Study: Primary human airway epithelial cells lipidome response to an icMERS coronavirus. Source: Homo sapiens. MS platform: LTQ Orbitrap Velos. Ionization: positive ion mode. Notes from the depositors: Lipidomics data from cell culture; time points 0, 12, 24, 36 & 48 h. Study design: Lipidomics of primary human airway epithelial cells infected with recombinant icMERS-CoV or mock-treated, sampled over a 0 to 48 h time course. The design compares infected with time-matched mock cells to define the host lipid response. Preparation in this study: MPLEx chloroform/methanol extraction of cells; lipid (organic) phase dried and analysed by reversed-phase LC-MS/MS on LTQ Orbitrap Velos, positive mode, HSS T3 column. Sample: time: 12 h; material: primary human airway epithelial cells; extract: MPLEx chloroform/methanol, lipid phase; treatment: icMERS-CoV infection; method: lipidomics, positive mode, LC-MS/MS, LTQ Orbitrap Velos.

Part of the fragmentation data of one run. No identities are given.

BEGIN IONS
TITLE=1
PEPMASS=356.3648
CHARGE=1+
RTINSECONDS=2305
339.3134 32
338.3445 100
321.2157 6
314.2712 3
301.1926 3
300.2592 4
296.1749 4
295.3316 9
282.2654 3
270.3259 2
269.0866 2
267.9986 3
267.1630 3
104.0423 5
END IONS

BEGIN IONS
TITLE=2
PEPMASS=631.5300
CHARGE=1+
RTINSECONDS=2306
613.6210 7
545.5999 9
544.6447 3
520.3667 3
519.4925 100
518.5187 36
517.5400 3
502.5708 3
489.5794 3
488.5113 2
477.4903 4
476.5201 7
433.5043 7
432.5172 7
END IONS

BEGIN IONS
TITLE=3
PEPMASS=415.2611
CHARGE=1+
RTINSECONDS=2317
398.3659 38
397.3458 100
396.3706 29
369.4528 7
355.0733 10
341.2531 7
337.2610 7
327.0980 11
311.2640 15
310.2910 28
295.1765 56
193.1579 7
172.2172 8
131.1189 24
END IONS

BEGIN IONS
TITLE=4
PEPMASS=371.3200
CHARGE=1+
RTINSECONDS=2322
355.2213 9
354.4103 7
353.4056 87
335.3530 5
329.1389 3
259.8161 6
259.1537 100
255.2018 6
241.1683 31
227.2031 3
203.1387 4
147.0687 27
129.0367 25
111.1056 5
END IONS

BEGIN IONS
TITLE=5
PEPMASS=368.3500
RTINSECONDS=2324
351.4149 5
350.4052 100
337.4139 3
310.3753 1
298.3617 1
END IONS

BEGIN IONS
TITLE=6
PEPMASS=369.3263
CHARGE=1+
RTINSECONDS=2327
353.3893 5
352.4064 100
334.4187 6
END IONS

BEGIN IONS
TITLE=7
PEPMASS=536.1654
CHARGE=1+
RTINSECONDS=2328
415.0366 45
359.0288 16
344.9765 20
341.0180 7
326.9660 3
299.0619 100
281.0513 52
239.0951 6
225.0431 4
223.0636 11
221.0843 9
167.0555 17
149.0450 50
117.0700 5
END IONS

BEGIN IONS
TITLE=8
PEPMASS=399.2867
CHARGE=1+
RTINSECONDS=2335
382.3196 4
381.3513 44
380.4214 16
363.4307 3
353.4351 7
343.2918 3
341.3734 4
325.3600 2
300.2870 3
299.1772 100
273.3058 6
255.2290 17
199.1433 12
129.0884 4
END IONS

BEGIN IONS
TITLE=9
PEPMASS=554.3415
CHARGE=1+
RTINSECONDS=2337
537.4061 12
536.5463 12
535.7506 3
519.3433 49
518.5880 7
441.2724 10
325.1403 7
311.1684 11
235.2144 4
233.1391 2
221.1706 20
207.0882 100
129.0475 5
117.0707 4
END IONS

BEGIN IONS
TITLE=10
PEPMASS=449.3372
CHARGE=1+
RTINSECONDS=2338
433.3162 10
432.3706 10
431.3925 100
421.4877 5
414.2899 4
413.4826 7
405.2638 5
403.4627 4
393.3848 7
391.3660 7
389.4171 9
329.3002 5
323.3426 4
123.0968 9
END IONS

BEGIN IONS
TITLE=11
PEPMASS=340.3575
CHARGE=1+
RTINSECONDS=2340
323.2313 6
322.3349 15
313.2065 3
312.3593 100
311.2753 1
310.3518 24
298.3505 1
296.3530 11
284.3557 2
281.2933 2
280.1703 2
256.2747 2
242.2677 2
74.0267 2
END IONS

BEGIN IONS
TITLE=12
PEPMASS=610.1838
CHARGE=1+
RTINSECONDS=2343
418.9951 8
415.0365 10
400.9847 11
355.0697 100
344.9763 4
299.0616 23
285.0096 27
281.0509 12
239.0947 17
225.0425 3
221.0841 25
184.0731 5
167.0556 5
149.0448 15
END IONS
